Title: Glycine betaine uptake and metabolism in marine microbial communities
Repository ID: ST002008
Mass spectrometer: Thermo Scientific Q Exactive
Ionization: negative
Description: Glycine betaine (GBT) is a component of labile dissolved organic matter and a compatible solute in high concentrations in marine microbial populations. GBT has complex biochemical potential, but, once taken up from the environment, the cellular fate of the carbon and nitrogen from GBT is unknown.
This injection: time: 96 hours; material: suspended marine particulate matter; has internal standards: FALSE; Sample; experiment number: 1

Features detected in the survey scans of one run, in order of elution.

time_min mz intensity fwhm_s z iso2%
13.40 60.9948 2.9e6 2 - -
13.40 83.0238 1.4e6 3 - -
13.40 107.0352 1.2e6 3 - -
13.40 109.0396 1.2e6 3 - -
13.40 61.0008 1.2e6 2 - -
13.40 145.0510 6.5e5 3 - -
13.40 65.0132 6.1e5 3 - -
13.42 60.0080 2.5e6 4 - -
13.46 60.9949 2.6e6 4 - -
13.46 83.0239 1.1e6 2 - -
13.46 107.0352 1.0e6 2 - -
13.46 60.9832 9.6e5 4 - -
13.47 60.9882 5.1e6 2 - -
13.47 61.0007 1.0e6 4 - -
13.48 60.9948 2.7e6 2 - -
13.48 60.9954 2.7e6 3 - -
13.49 60.9830 1.3e6 3 - -
13.49 61.0006 1.3e6 5 - -
13.51 60.9881 5.7e6 4 - -
13.51 106.0399 3.4e6 2 - -
13.51 107.0352 8.9e5 2 - -
13.51 132.0557 6.0e5 3 - -
13.53 60.9888 2.4e6 4 - -
13.53 60.9829 1.4e6 3 - -
13.53 61.0006 1.3e6 4 - -
13.53 60.9830 8.7e5 3 - -
13.54 60.9958 4.9e6 2 - -
13.55 60.9949 3.2e6 4 - -
13.55 60.9832 1.0e6 4 - -
13.56 60.9889 2.8e6 5 - -
13.56 60.9887 2.4e6 3 - -
13.56 60.9877 2.0e6 3 - -
13.56 60.9947 1.5e6 3 - -
13.57 60.0079 2.3e6 8 - -
13.63 60.9828 8.0e5 2 - -
13.63 107.0352 6.0e5 3 - -
13.64 60.9949 2.8e6 7 1 -
13.64 60.9830 1.5e6 6 - -
13.65 60.9950 1.7e6 4 1 -
13.66 60.9882 5.1e6 4 1 -
13.66 60.9878 3.4e6 2 1 -
13.66 60.9829 1.4e6 2 - -
13.67 61.0006 1.3e6 4 - -
13.69 106.0399 2.7e6 2 1 -
13.69 107.0352 7.7e5 4 - -
13.72 109.0396 6.1e5 2 - -
13.73 60.9882 5.7e6 2 - -
13.73 60.9958 4.1e6 3 - -
13.73 61.0006 1.3e6 4 - -
13.73 60.9830 1.2e6 2 - -
13.74 60.0079 2.3e6 4 - -
13.79 60.9949 2.6e6 4 - -
13.80 83.0239 7.4e5 3 - -
13.82 106.0399 2.8e6 3 - -
13.82 90.9701 1.0e6 10 - -
13.82 109.0396 7.8e5 3 - -
13.82 107.0352 7.8e5 3 - -
13.85 60.9830 1.4e6 2 - -
13.87 60.9948 2.5e6 4 1 -
13.87 60.9831 1.3e6 2 - -
13.88 60.9890 2.3e6 3 1 -
13.88 61.0005 1.3e6 4 - -
13.89 60.9829 1.2e6 2 - -
13.90 61.0007 9.6e5 2 - -
13.90 61.1146 7.9e5 9 - -
13.91 60.9949 2.6e6 7 - -
13.91 60.9891 2.0e6 2 - -
13.92 60.9883 5.4e6 3 - -
13.92 60.9831 1.3e6 2 - -
13.92 61.0007 8.8e5 2 - -
13.94 60.9830 1.3e6 2 - -
13.94 90.9701 9.1e5 4 - -
13.95 60.9881 4.8e6 2 - -
13.97 60.9950 2.8e6 4 1 -
13.98 60.0079 2.5e6 16 - -
13.99 60.9887 2.9e6 7 - -
13.99 60.9949 2.8e6 7 - -
13.99 60.9830 1.6e6 8 - -
13.99 96.9510 9.1e5 2 - -
13.99 96.9670 8.2e5 2 - -
14.00 61.0006 1.5e6 12 - -
14.01 96.9517 1.8e6 3 - -
14.01 179.8819 6.8e5 5 - -
14.02 98.9631 4.7e6 2 - -
14.02 79.9561 1.4e6 3 - -
14.02 96.9525 1.4e6 2 - -
14.02 96.9747 7.3e5 5 - -
14.02 259.8396 6.9e5 25 - -
14.03 96.9510 4.6e6 2 - -
14.03 96.9413 9.6e5 2 - -
14.04 96.9664 4.3e6 2 - -
14.04 96.9509 4.1e6 3 - -
14.04 96.9762 1.0e6 2 - -
14.04 96.9512 1.0e6 4 - -
14.05 96.9522 2.6e6 4 - -
14.05 96.9416 8.7e5 2 - -
14.05 194.9485 7.3e5 11 - -
14.06 79.9561 3.2e6 2 - -
14.06 96.9648 2.2e6 4 - -
14.06 96.9409 1.3e6 3 - -
14.06 96.9764 1.3e6 3 - -
14.07 97.2052 1.1e6 5 - -
14.07 96.7135 1.0e6 3 - -
14.08 96.9663 4.8e6 3 - -
14.08 96.9651 2.9e6 4 - -
14.08 330.8421 9.5e5 12 - -
14.09 96.9527 3.0e6 3 - -
14.09 195.9263 2.1e6 15 - -
14.09 96.9655 1.8e6 2 - -
14.09 96.9410 1.4e6 2 - -
14.09 96.7137 1.1e6 4 - -
14.09 97.2050 1.0e6 11 - -
14.09 194.9042 7.1e5 8 - -
14.10 96.9528 2.8e6 4 - -
14.10 96.9766 1.5e6 3 - -
14.10 194.9493 8.4e5 8 - -
14.11 314.8646 2.7e6 13 1 -
14.11 196.9312 2.3e6 14 - -
14.12 61.9870 4.9e6 3 - -
14.12 60.0079 2.4e6 6 - -
14.13 176.9162 1.4e6 12 - -
14.14 216.9091 3.0e6 18 - -
14.15 96.9651 2.8e6 5 - -
14.15 96.9764 1.4e6 2 - -
14.15 96.9417 9.5e5 3 - -
14.16 106.0399 1.6e6 2 - -
14.16 60.9830 1.5e6 12 - -
14.16 96.9410 1.5e6 2 - -
14.16 61.0006 1.5e6 7 - -
14.17 96.9508 5.6e6 4 - -
14.17 60.9888 2.3e6 3 - -
14.17 60.9960 1.4e6 2 - -
14.17 96.9765 1.3e6 4 - -
14.17 292.8952 8.0e5 11 - -
14.19 60.0079 2.5e6 6 - -
14.19 96.9413 1.4e6 3 - -
14.20 96.9515 5.7e6 2 - -
14.21 346.8145 1.0e6 4 - -
14.22 96.9508 3.5e6 3 - -
14.22 96.9521 3.2e6 3 - -
14.22 96.9407 9.1e5 3 - -
14.24 96.9668 4.4e6 2 - -
14.24 96.9526 2.2e6 2 - -
14.24 96.9766 1.0e6 4 - -
14.25 96.9510 4.7e6 2 - -
14.25 60.0079 2.4e6 4 - -
14.25 96.9764 9.4e5 2 - -
14.25 216.8966 9.0e5 21 - -
14.26 60.9948 3.0e6 7 - -
14.26 136.9390 1.1e6 25 1 -
14.26 96.9418 9.2e5 3 - -
14.28 96.9513 3.2e6 3 - -
14.28 96.9531 1.3e6 5 - -
14.28 96.9412 7.0e5 6 - -
14.29 96.9512 2.6e6 3 - -
14.29 96.9542 6.0e5 6 - -
14.30 98.9632 3.2e6 4 - -
14.30 118.9409 1.2e6 15 - -
14.30 96.9766 6.7e5 4 - -
14.31 106.0399 3.2e6 3 - -
14.31 96.9512 2.5e6 3 - -
14.31 96.9668 2.4e6 2 - -
14.31 60.0079 2.3e6 3 - -
14.31 61.0006 1.5e6 3 - -
14.31 60.9828 9.3e5 2 - -
14.31 107.0351 8.7e5 4 - -
14.31 83.0239 6.6e5 3 - -
14.31 109.0396 6.3e5 2 - -
14.33 60.9830 1.5e6 2 - -
14.33 61.0006 1.5e6 2 - -
14.34 60.9880 4.3e6 2 1 -
14.34 60.9888 3.5e6 4 1 -
14.34 96.9671 2.2e6 2 - -
14.34 96.9527 1.3e6 5 - -
14.34 96.9651 8.9e5 7 - -
14.35 60.9958 5.8e6 3 - -
14.35 61.0007 1.3e6 3 - -
14.36 60.9835 1.4e6 2 - -
14.37 61.0008 1.3e6 2 - -
14.38 60.0079 2.3e6 16 1 -
14.38 88.9868 1.7e6 12 - -
14.39 98.9631 8.5e5 3 - -
14.42 60.9888 2.5e6 6 - -
14.43 116.9274 7.7e5 50 - -
14.44 60.9881 4.3e6 3 - -
14.44 106.0399 3.1e6 2 1 -
14.44 60.9829 1.4e6 4 - -
14.44 107.0351 1.1e6 2 - -
14.45 61.0007 1.2e6 2 - -
14.46 60.9956 5.8e6 4 - -
14.46 60.9888 2.6e6 4 - -
14.46 60.9949 1.7e6 7 - -
14.47 60.9830 1.2e6 2 - -
14.47 61.0007 1.1e6 2 - -
14.53 60.9880 3.8e6 4 1 -
14.54 60.9956 5.1e6 2 - -
14.54 60.9829 1.3e6 3 - -
14.55 61.0007 1.2e6 3 - -
14.55 60.9830 1.1e6 4 - -
14.56 106.0399 3.4e6 2 - -
